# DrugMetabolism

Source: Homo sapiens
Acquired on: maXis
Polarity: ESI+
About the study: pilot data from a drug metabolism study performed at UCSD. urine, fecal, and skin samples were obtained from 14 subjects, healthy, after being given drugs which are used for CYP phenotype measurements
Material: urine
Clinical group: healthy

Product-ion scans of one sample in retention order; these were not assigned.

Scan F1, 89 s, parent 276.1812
{"mz_array": [276.181, 85.025, 217.103, 128.074, 145.050, 199.097, 257.147, 230.959, 103.036, 194.032, 233.127, 130.048, 200.098, 259.023, 133.081, 211.120, 195.020, 213.916, 115.072],
 "intensity_array": [100, 13, 8, 8, 7, 6, 6, 5, 4, 3, 3, 3, 3, 3, 3, 3, 3, 3, 2]}

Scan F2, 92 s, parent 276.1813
{"mz_array": [276.181, 85.026, 217.110, 144.103, 145.049, 97.063, 146.054, 199.096, 128.069, 129.080, 234.064, 228.999, 270.026, 118.079, 234.086, 203.980, 233.071, 103.036, 87.029, 204.121, 234.906, 257.016],
 "intensity_array": [100, 10, 6, 4, 4, 3, 3, 2, 2, 1, 1, 1, 1, 1, 1, 1, 1, 1, 1, 1, 1, 1]}

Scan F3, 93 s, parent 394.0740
{"mz_array": [218.043, 394.075, 206.096, 175.080, 245.011, 160.043, 238.882, 220.052, 142.929, 198.116, 359.074, 236.036, 219.050, 179.034, 238.034, 347.034, 392.086, 131.032, 246.082, 247.066, 347.195, 392.050],
 "intensity_array": [100, 71, 10, 9, 9, 9, 9, 8, 8, 8, 8, 8, 7, 7, 7, 7, 7, 6, 6, 6, 6, 6]}

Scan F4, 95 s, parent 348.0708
{"mz_array": [348.071, 172.036, 252.045, 217.072, 228.037, 152.067, 308.990, 149.059, 173.042, 270.040, 132.036, 154.026, 89.059, 245.033, 199.023, 342.027, 155.037, 268.029, 283.318, 346.232, 190.051],
 "intensity_array": [100, 73, 5, 4, 4, 4, 4, 4, 4, 3, 3, 3, 3, 3, 3, 3, 3, 3, 3, 3, 3]}

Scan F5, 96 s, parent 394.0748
{"mz_array": [218.043, 394.075, 219.045],
 "intensity_array": [100, 60, 13]}

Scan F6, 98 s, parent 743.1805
{"mz_array": [196.060, 372.095, 197.063, 121.026, 373.097, 198.064],
 "intensity_array": [100, 12, 11, 10, 5, 3]}

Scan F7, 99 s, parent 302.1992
{"mz_array": [302.196, 85.025, 141.096, 209.054, 238.098, 282.983, 109.100, 89.051, 208.049, 201.037, 85.006, 183.101, 234.012, 231.016, 262.014, 120.056, 281.239],
 "intensity_array": [100, 20, 7, 5, 5, 5, 5, 5, 4, 4, 3, 3, 3, 3, 3, 3, 2]}

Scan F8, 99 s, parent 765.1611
{"mz_array": [394.075, 218.042, 395.081, 196.060, 396.086, 121.028, 373.097, 395.153, 565.130, 415.069],
 "intensity_array": [100, 26, 17, 6, 6, 3, 3, 2, 2, 2]}

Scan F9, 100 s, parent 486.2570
{"mz_array": [486.258, 246.180, 269.001, 309.005, 210.156, 468.234, 218.073, 196.064, 439.091, 311.116, 365.964, 266.030, 399.021, 457.671, 369.174, 303.172, 311.164, 462.984, 180.985, 357.227, 351.162, 365.087],
 "intensity_array": [100, 14, 13, 12, 11, 10, 9, 9, 9, 8, 8, 8, 8, 8, 7, 7, 7, 7, 7, 6, 6, 6]}

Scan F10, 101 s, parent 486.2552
{"mz_array": [486.257, 439.008, 311.111, 240.140, 252.015, 399.192, 339.101, 196.059, 387.184, 460.189, 483.905, 334.024, 299.146, 327.032, 469.225, 181.014, 246.178, 348.056, 386.225, 241.103, 245.035, 409.932],
 "intensity_array": [100, 14, 12, 10, 9, 8, 8, 7, 7, 7, 7, 6, 6, 5, 5, 5, 5, 5, 5, 5, 5, 5]}

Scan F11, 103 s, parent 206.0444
{"mz_array": [206.045, 178.050, 129.051, 160.040, 163.001, 169.091, 171.067, 146.062, 201.938, 189.078, 122.026, 181.014, 161.078, 132.045, 144.992],
 "intensity_array": [100, 36, 28, 16, 9, 8, 7, 7, 7, 7, 7, 6, 6, 5, 4]}

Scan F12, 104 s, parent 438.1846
{"mz_array": [204.089, 274.093, 219.134, 292.101, 126.049, 366.139, 167.031, 197.048, 263.050, 422.229, 275.094, 186.071, 205.092, 179.034, 367.136, 121.026, 232.083, 214.071, 292.153, 205.060, 215.055, 423.214],
 "intensity_array": [100, 82, 30, 30, 21, 20, 19, 18, 17, 16, 15, 15, 11, 10, 7, 7, 7, 7, 6, 6, 6, 6]}

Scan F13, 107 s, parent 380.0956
{"mz_array": [380.097, 218.042, 219.040, 239.213, 250.083, 85.026, 97.025, 202.036, 199.025, 205.096, 206.032, 184.035, 187.038, 305.054, 206.016, 298.050, 322.988, 376.887, 325.055, 136.058, 186.047, 186.144],
 "intensity_array": [100, 13, 1, 1, 1, 1, 1, 1, 1, 1, 1, 1, 1, 1, 1, 1, 1, 1, 1, 1, 1, 1]}

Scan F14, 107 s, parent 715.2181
{"mz_array": [196.060, 380.093, 121.027, 197.062, 382.129, 211.110, 540.921, 145.048, 536.096, 344.047, 381.106, 587.929, 122.029, 358.108, 139.055],
 "intensity_array": [100, 15, 13, 12, 3, 3, 3, 2, 2, 2, 2, 2, 2, 2, 2]}

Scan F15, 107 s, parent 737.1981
{"mz_array": [380.097, 381.104, 196.058, 114.063, 218.040, 382.098, 396.067, 559.179, 197.060, 382.049, 444.932, 331.059, 595.130, 414.095, 267.075, 360.069, 399.116, 416.082, 418.119, 402.076],
 "intensity_array": [100, 27, 12, 8, 8, 7, 6, 4, 4, 3, 3, 3, 3, 3, 2, 2, 2, 2, 2, 2]}

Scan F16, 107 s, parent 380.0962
{"mz_array": [380.096, 218.043, 219.046, 196.060, 85.026, 206.022, 199.019, 202.048, 280.044, 97.033, 306.052, 353.124, 221.079, 247.135, 203.075, 298.051, 378.142, 254.048, 204.049, 186.142, 361.103, 233.087],
 "intensity_array": [100, 27, 6, 3, 2, 2, 2, 2, 2, 1, 1, 1, 1, 1, 1, 1, 1, 1, 1, 1, 1, 1]}

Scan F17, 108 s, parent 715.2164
{"mz_array": [196.060, 121.028, 380.103, 197.062, 358.121, 381.103, 355.060, 180.068, 90.092, 643.554, 691.869, 295.102, 475.658, 298.337],
 "intensity_array": [100, 15, 13, 6, 4, 3, 3, 3, 3, 3, 2, 2, 2, 2]}

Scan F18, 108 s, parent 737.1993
{"mz_array": [380.096, 381.098, 114.064, 196.061, 218.039, 382.111, 250.097, 727.821, 241.105, 197.062, 274.086, 580.522, 437.982, 631.158, 349.986, 576.966],
 "intensity_array": [100, 22, 14, 8, 4, 4, 3, 3, 2, 2, 2, 2, 2, 2, 2, 2]}

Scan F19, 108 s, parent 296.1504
{"mz_array": [296.149, 237.077, 85.025, 126.019, 237.114, 235.176, 103.053, 131.047, 157.013, 122.072, 173.080, 191.095, 197.069, 238.081, 249.028, 235.118, 190.028],
 "intensity_array": [100, 29, 15, 6, 5, 5, 3, 3, 3, 3, 3, 3, 3, 3, 3, 3, 2]}

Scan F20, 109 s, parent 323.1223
{"mz_array": [323.121, 306.098, 195.064, 278.099, 102.061, 236.122, 260.997, 169.063, 123.047, 225.026, 120.079, 307.203, 242.025, 258.045, 275.131, 177.076, 181.096, 219.024, 289.085, 148.032, 241.101, 207.119],
 "intensity_array": [100, 10, 4, 3, 2, 2, 2, 1, 1, 1, 1, 1, 1, 1, 1, 1, 1, 1, 1, 1, 1, 1]}

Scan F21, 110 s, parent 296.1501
{"mz_array": [296.150, 85.026, 237.080, 194.122, 117.016, 136.058, 218.016, 277.138, 207.975, 276.013, 81.066, 116.997, 247.036, 279.229, 243.132, 130.044, 253.004, 202.076, 256.871],
 "intensity_array": [100, 38, 16, 8, 7, 6, 5, 4, 4, 4, 3, 3, 3, 3, 3, 3, 3, 3, 2]}

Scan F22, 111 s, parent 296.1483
{"mz_array": [296.151, 237.076, 85.025, 206.042, 192.034, 231.963, 153.051, 117.997, 239.114, 215.050, 252.999, 86.030, 179.067, 249.161, 276.094, 253.032, 83.047, 150.054, 196.889, 136.062, 277.165, 191.039],
 "intensity_array": [100, 18, 8, 6, 6, 6, 5, 5, 5, 5, 5, 5, 4, 4, 4, 4, 4, 4, 4, 4, 4, 3]}

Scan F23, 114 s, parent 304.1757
{"mz_array": [304.177, 125.058, 143.068, 227.090, 245.103, 161.081, 286.038, 302.149, 198.023, 240.046, 244.084, 266.114, 244.028, 144.065, 246.108, 268.027, 181.087, 203.156, 148.003, 163.044, 138.011, 246.130],
 "intensity_array": [100, 16, 13, 11, 9, 4, 4, 4, 2, 2, 2, 2, 2, 2, 2, 2, 2, 2, 2, 2, 1, 1]}

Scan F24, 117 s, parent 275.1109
{"mz_array": [275.109, 198.058, 156.044, 157.108, 180.055, 85.022, 227.018, 142.070, 150.050, 232.977, 163.059, 217.145, 256.058, 149.129, 139.072, 157.087, 88.037, 186.090, 108.042, 249.025, 87.052],
 "intensity_array": [100, 33, 8, 5, 4, 3, 3, 3, 3, 3, 3, 3, 3, 2, 2, 2, 2, 2, 2, 2, 2]}

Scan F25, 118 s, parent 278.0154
{"mz_array": [198.058, 156.047, 278.018, 199.059, 108.044, 151.061, 157.050, 109.049, 189.098, 180.053, 100.074, 150.067, 141.026, 199.025, 236.001, 157.029, 276.182, 247.027],
 "intensity_array": [100, 36, 22, 12, 10, 9, 8, 5, 5, 4, 3, 3, 3, 2, 2, 2, 2, 2]}

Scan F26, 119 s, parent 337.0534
{"mz_array": [337.054, 161.019, 199.020, 200.023, 181.008, 162.027, 217.030, 193.088, 179.072, 223.117, 125.039, 86.989, 262.088, 156.098, 179.045, 113.020, 253.021, 164.073, 195.035, 334.999, 276.055, 283.090],
 "intensity_array": [100, 38, 27, 7, 5, 3, 3, 2, 2, 2, 2, 1, 1, 1, 1, 1, 1, 1, 1, 1, 1, 1]}

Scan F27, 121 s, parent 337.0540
{"mz_array": [337.054, 127.073, 161.018, 199.021, 141.018, 81.068, 285.095, 335.142, 148.021, 203.121, 232.932, 213.052, 259.088, 172.052, 130.053, 323.140, 256.107, 251.106, 140.046, 213.996, 335.196, 109.059],
 "intensity_array": [100, 89, 31, 25, 5, 4, 4, 4, 4, 3, 3, 3, 3, 3, 3, 3, 3, 3, 3, 3, 3, 2]}

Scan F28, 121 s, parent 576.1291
{"mz_array": [415.084, 397.071, 416.085, 254.035, 398.076, 236.020, 272.048, 345.108, 192.034, 327.100, 204.085, 396.077, 210.046, 253.041, 218.010, 186.075, 358.064, 193.037, 328.111, 343.108, 414.083, 126.054],
 "intensity_array": [100, 39, 24, 11, 7, 6, 5, 5, 4, 4, 4, 4, 4, 3, 3, 3, 3, 3, 3, 2, 2, 2]}

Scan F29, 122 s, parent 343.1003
{"mz_array": [167.067, 343.100, 176.037, 134.025, 168.066, 163.074, 130.028, 341.168, 211.117, 177.041, 85.020, 158.018, 87.040, 149.050, 224.088, 218.032, 277.127, 164.082, 217.029, 323.140, 300.011, 136.024],
 "intensity_array": [100, 82, 40, 37, 15, 8, 6, 6, 4, 3, 3, 3, 3, 3, 3, 3, 3, 3, 2, 2, 2, 2]}

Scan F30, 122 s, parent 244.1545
{"mz_array": [244.155, 185.081, 85.025, 186.083, 83.047, 101.057, 144.100, 199.142, 130.049],
 "intensity_array": [100, 40, 21, 4, 4, 2, 2, 1, 1]}

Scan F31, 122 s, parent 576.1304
{"mz_array": [415.082, 397.069, 416.087, 254.034, 236.025, 204.086, 192.034, 398.065, 345.113, 371.095, 327.098, 433.084, 399.078, 180.065, 218.012, 417.089, 402.040, 414.091, 205.098, 138.054, 419.064, 186.079],
 "intensity_array": [100, 49, 22, 19, 16, 12, 10, 8, 7, 6, 5, 5, 5, 5, 5, 5, 4, 4, 3, 3, 3, 3]}

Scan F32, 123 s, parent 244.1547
{"mz_array": [244.155, 185.080, 85.025, 83.045, 186.081, 86.028, 130.047, 144.095],
 "intensity_array": [100, 37, 19, 4, 4, 2, 1, 1]}

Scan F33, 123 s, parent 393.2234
{"mz_array": [309.184, 357.205, 339.187, 375.212, 212.125, 393.221, 231.173, 358.210, 216.126, 310.189, 263.174, 260.084, 165.089, 276.136, 134.058, 340.210, 183.119, 192.045, 107.083, 307.162, 203.159, 149.893],
 "intensity_array": [100, 90, 47, 35, 35, 34, 18, 18, 15, 14, 12, 11, 10, 10, 9, 8, 8, 8, 8, 8, 7, 7]}

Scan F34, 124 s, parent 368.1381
{"mz_array": [192.106, 175.078, 368.139, 351.108, 115.074, 174.093, 177.072, 176.086, 206.111, 366.159, 204.088, 193.106, 320.992, 226.118, 242.212, 366.034, 207.122, 366.203, 366.113, 156.080, 159.026, 192.046],
 "intensity_array": [100, 90, 55, 15, 7, 5, 4, 4, 4, 3, 3, 3, 3, 3, 3, 3, 3, 3, 2, 2, 2, 2]}

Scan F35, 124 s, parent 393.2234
{"mz_array": [309.180, 357.201, 375.216, 393.228, 216.121, 212.127, 376.212, 339.192, 310.188, 358.213, 161.069, 260.083, 210.113, 199.117, 335.095, 150.098, 217.103, 349.982, 147.081, 192.099, 193.053, 116.001],
 "intensity_array": [100, 48, 45, 44, 27, 24, 22, 21, 14, 13, 12, 12, 12, 11, 10, 9, 9, 8, 8, 8, 8, 7]}

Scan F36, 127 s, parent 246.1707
{"mz_array": [246.171, 187.096, 85.026, 149.063, 223.052, 181.131, 200.031, 202.105, 203.056, 203.084, 185.080, 113.018, 130.074, 157.094, 207.019, 211.106, 139.045, 147.050, 199.030, 202.020, 144.145, 159.091],
 "intensity_array": [100, 25, 12, 7, 4, 4, 4, 4, 4, 3, 3, 3, 3, 3, 3, 3, 3, 3, 3, 3, 2, 2]}

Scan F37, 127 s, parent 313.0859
{"mz_array": [208.043, 271.076, 313.086, 182.027, 225.069, 166.031, 295.075, 140.015, 209.045, 253.065, 272.080, 254.049, 184.043, 130.048, 162.021, 229.065, 210.042, 296.078, 194.027, 226.072],
 "intensity_array": [100, 45, 39, 24, 21, 21, 16, 15, 11, 8, 8, 6, 6, 4, 4, 3, 3, 3, 3, 2]}

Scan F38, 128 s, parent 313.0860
{"mz_array": [208.043, 271.075, 313.087, 225.070, 166.031, 182.026, 295.075, 140.014, 209.047, 253.065, 180.011, 272.079, 254.049, 184.042, 162.021, 130.047, 229.064, 210.039, 269.058, 226.073, 206.026, 296.079],
 "intensity_array": [100, 46, 41, 22, 21, 21, 15, 14, 10, 9, 7, 6, 6, 5, 5, 4, 3, 3, 3, 3, 3, 2]}

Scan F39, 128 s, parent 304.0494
{"mz_array": [244.028, 302.200, 304.049, 286.036, 202.018, 268.027, 245.029, 225.111, 85.025, 182.042, 243.116, 240.035, 287.043, 141.091, 164.034, 269.026, 184.019, 221.137, 124.082, 130.045, 246.026, 95.080],
 "intensity_array": [100, 83, 57, 51, 22, 15, 13, 13, 11, 10, 9, 9, 8, 7, 6, 6, 6, 5, 5, 5, 4, 4]}

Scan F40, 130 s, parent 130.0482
{"mz_array": [130.048, 84.041, 85.044, 83.058, 102.052, 84.061, 85.026],
 "intensity_array": [100, 47, 2, 2, 1, 1, 1]}

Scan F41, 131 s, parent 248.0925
{"mz_array": [130.047, 136.073, 84.040, 91.050, 137.078, 102.052, 219.113, 129.065, 220.120, 202.076, 188.097, 136.050, 85.024, 145.111, 157.088, 183.085, 221.050, 83.061, 85.039, 101.068, 92.053, 220.089],
 "intensity_array": [100, 99, 23, 20, 18, 12, 10, 8, 7, 5, 5, 4, 4, 4, 4, 4, 4, 4, 4, 3, 3, 3]}

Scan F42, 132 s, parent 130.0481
{"mz_array": [130.047, 84.042, 85.038, 84.012, 78.991],
 "intensity_array": [100, 36, 3, 2, 1]}

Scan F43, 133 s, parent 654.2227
{"mz_array": [265.119, 208.042, 113.998, 130.048, 184.041, 390.113, 266.122, 373.086, 190.049, 248.091, 209.046, 166.033, 391.115, 147.076, 129.066, 247.107, 136.073, 210.036, 219.112],
 "intensity_array": [100, 62, 26, 23, 22, 18, 17, 11, 10, 8, 6, 5, 4, 4, 4, 3, 3, 2, 2]}

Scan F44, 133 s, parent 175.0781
{"mz_array": [175.078, 97.061, 115.073, 87.021, 116.074, 129.035, 101.051, 147.114, 133.094],
 "intensity_array": [100, 64, 57, 4, 3, 3, 2, 2, 2]}

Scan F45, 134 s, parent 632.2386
{"mz_array": [243.134, 208.043, 130.048, 113.999, 184.043, 390.112, 244.137, 226.108, 373.086, 190.049, 147.076, 209.045, 166.032, 129.063, 225.125, 391.116],
 "intensity_array": [100, 49, 23, 18, 18, 13, 12, 10, 10, 8, 6, 6, 6, 5, 3, 2]}

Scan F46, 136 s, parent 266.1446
{"mz_array": [85.025, 207.065, 248.089, 130.048, 169.056, 247.105, 84.040, 91.052, 147.071, 105.033, 83.056, 136.072, 131.050, 152.033, 84.996, 199.030, 262.990, 153.033, 209.072, 130.023, 151.042, 164.030],
 "intensity_array": [100, 90, 75, 55, 26, 20, 18, 17, 17, 15, 13, 12, 10, 9, 9, 8, 8, 8, 8, 7, 7, 7]}

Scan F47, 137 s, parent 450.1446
{"mz_array": [350.081, 144.010, 207.076, 234.087, 217.063, 351.083, 140.043, 184.043, 390.112, 113.032, 235.087, 101.069, 146.007, 450.146, 171.075, 352.087, 145.013, 185.043, 208.078, 100.035, 218.067, 148.075],
 "intensity_array": [100, 96, 58, 54, 33, 19, 18, 17, 16, 6, 5, 5, 5, 5, 4, 4, 4, 4, 4, 4, 3, 3]}

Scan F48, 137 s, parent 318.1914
{"mz_array": [318.191, 259.120, 139.075, 157.083, 241.106, 301.126, 217.131, 316.217, 149.061, 175.098, 239.087, 200.072, 273.091, 303.106, 154.088, 242.109, 213.113, 316.172, 145.033, 121.024, 247.047, 184.044],
 "intensity_array": [100, 16, 12, 11, 5, 5, 4, 4, 4, 3, 3, 3, 3, 3, 3, 3, 2, 2, 2, 2, 2, 2]}

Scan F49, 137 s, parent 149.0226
{"mz_array": [149.022, 105.030, 147.054, 95.004, 130.006],
 "intensity_array": [100, 21, 9, 6, 6]}

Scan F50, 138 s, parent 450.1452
{"mz_array": [350.081, 144.010, 234.088, 207.076, 217.064, 184.042, 140.044, 351.083, 390.112, 235.091, 208.081, 352.076, 100.036, 101.068, 171.077, 113.032, 145.013, 391.113, 276.126, 218.066, 163.088, 205.061],
 "intensity_array": [100, 95, 66, 58, 39, 22, 22, 20, 19, 8, 7, 7, 6, 6, 5, 5, 5, 4, 3, 3, 3, 3]}

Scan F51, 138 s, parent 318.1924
{"mz_array": [318.192, 157.085, 259.118, 175.096, 139.075, 241.106, 85.025, 111.080, 144.099, 158.088, 140.075, 213.113, 260.123, 129.085, 176.096, 303.105, 316.181, 83.085],
 "intensity_array": [100, 15, 10, 9, 5, 4, 3, 2, 1, 1, 1, 1, 1, 1, 1, 1, 1, 1]}

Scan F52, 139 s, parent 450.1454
{"mz_array": [144.010, 350.082, 207.077, 234.088, 217.065, 184.041, 140.043, 390.113, 351.087, 235.090, 206.095, 189.065, 101.070, 171.073, 450.146, 433.116, 146.008, 352.075, 140.070, 163.085, 166.031, 251.048],
 "intensity_array": [100, 63, 51, 41, 37, 17, 16, 12, 12, 7, 6, 5, 5, 5, 5, 4, 4, 4, 4, 3, 3, 3]}

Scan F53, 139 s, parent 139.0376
{"mz_array": [121.027, 139.038, 122.028, 110.095, 93.072, 95.083],
 "intensity_array": [100, 75, 6, 3, 3, 2]}

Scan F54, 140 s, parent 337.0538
{"mz_array": [217.033, 337.054, 199.022, 161.019, 160.999, 121.022, 181.014, 218.031, 264.214, 199.138, 311.213, 263.089, 143.109, 176.067, 186.014, 272.064, 123.037, 137.048, 324.040, 330.992, 147.031, 192.103],
 "intensity_array": [100, 69, 67, 33, 13, 11, 8, 8, 8, 8, 8, 7, 6, 6, 6, 6, 6, 6, 6, 6, 6, 6]}

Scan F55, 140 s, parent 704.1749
{"mz_array": [208.043, 184.041, 373.087, 113.997, 390.113, 190.048, 209.045, 166.047, 391.114, 166.033, 374.085, 282.077, 185.045, 315.157, 115.001, 194.026, 279.042, 345.086, 150.056, 191.052, 152.070, 210.042],
 "intensity_array": [100, 43, 37, 30, 30, 18, 15, 11, 9, 8, 7, 5, 4, 4, 4, 4, 3, 3, 3, 3, 3, 2]}

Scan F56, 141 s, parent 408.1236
{"mz_array": [297.055, 279.044, 347.107, 391.098, 213.070, 253.065, 298.057, 408.122, 184.044, 313.119, 373.084, 140.070, 299.055, 223.069, 392.101, 363.103, 179.083, 348.111, 208.059, 322.142, 207.076, 234.022],
 "intensity_array": [100, 22, 17, 16, 16, 12, 9, 8, 8, 7, 6, 5, 4, 4, 4, 4, 3, 3, 2, 2, 2, 2]}

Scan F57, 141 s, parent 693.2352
{"mz_array": [304.129, 208.045, 305.130, 130.063, 184.042, 373.085, 113.998, 147.074, 158.059, 190.046, 286.120, 287.102, 131.067, 288.106, 259.116, 390.113, 206.032, 519.149, 298.071, 306.130, 347.126, 547.124],
 "intensity_array": [100, 18, 15, 15, 9, 9, 8, 4, 4, 4, 3, 3, 3, 3, 3, 2, 2, 2, 2, 2, 2, 2]}

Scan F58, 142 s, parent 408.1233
{"mz_array": [297.054, 279.042, 347.109, 184.043, 253.065, 391.094, 213.066, 298.061, 208.056, 140.068, 373.084, 313.122, 280.046, 408.124, 363.097, 223.057, 215.065, 227.125, 299.065, 122.059, 234.092, 199.125],
 "intensity_array": [100, 23, 22, 16, 13, 13, 12, 11, 9, 9, 8, 7, 7, 7, 6, 6, 6, 6, 5, 5, 4, 4]}

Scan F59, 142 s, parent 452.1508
{"mz_array": [300.167, 452.151, 285.143, 331.131, 152.088, 301.170, 299.159, 286.149, 165.096, 332.135, 149.081, 136.072, 302.174, 282.156, 153.093, 166.095],
 "intensity_array": [100, 95, 47, 24, 19, 19, 7, 7, 6, 5, 4, 4, 3, 3, 3, 2]}

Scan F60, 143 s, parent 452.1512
{"mz_array": [452.150, 300.166, 285.143, 331.130, 152.088, 301.171, 286.142, 332.135, 299.160, 165.096, 255.127, 149.082, 302.144, 282.155, 136.074, 182.063, 284.137, 271.164, 333.131, 302.175, 257.148],
 "intensity_array": [100, 61, 32, 19, 16, 11, 5, 4, 4, 3, 2, 2, 2, 2, 2, 2, 2, 1, 1, 1, 1]}

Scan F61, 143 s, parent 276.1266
{"mz_array": [259.099, 181.086, 163.074, 116.069, 199.097, 276.127, 135.079, 121.063, 260.100, 153.090, 182.091, 213.054, 227.103, 104.051, 136.080, 159.091, 223.199, 247.112, 154.097, 164.074, 219.099, 99.042],
 "intensity_array": [100, 77, 74, 73, 66, 63, 27, 22, 19, 17, 9, 9, 9, 8, 7, 7, 7, 7, 6, 6, 6, 5]}

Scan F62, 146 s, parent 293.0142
{"mz_array": [293.014, 233.087, 133.033, 144.103, 76.025, 205.996, 194.011, 121.061, 215.103, 81.072, 125.095, 161.082, 137.091, 265.122, 103.051, 126.021, 159.116, 171.040, 195.945, 291.104, 121.081, 188.106],
 "intensity_array": [100, 10, 6, 5, 4, 4, 3, 3, 3, 3, 3, 3, 3, 3, 3, 3, 3, 2, 2, 2, 2, 2]}

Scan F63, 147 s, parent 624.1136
{"mz_array": [622.029, 429.062, 540.006, 430.066],
 "intensity_array": [100, 19, 4, 3]}
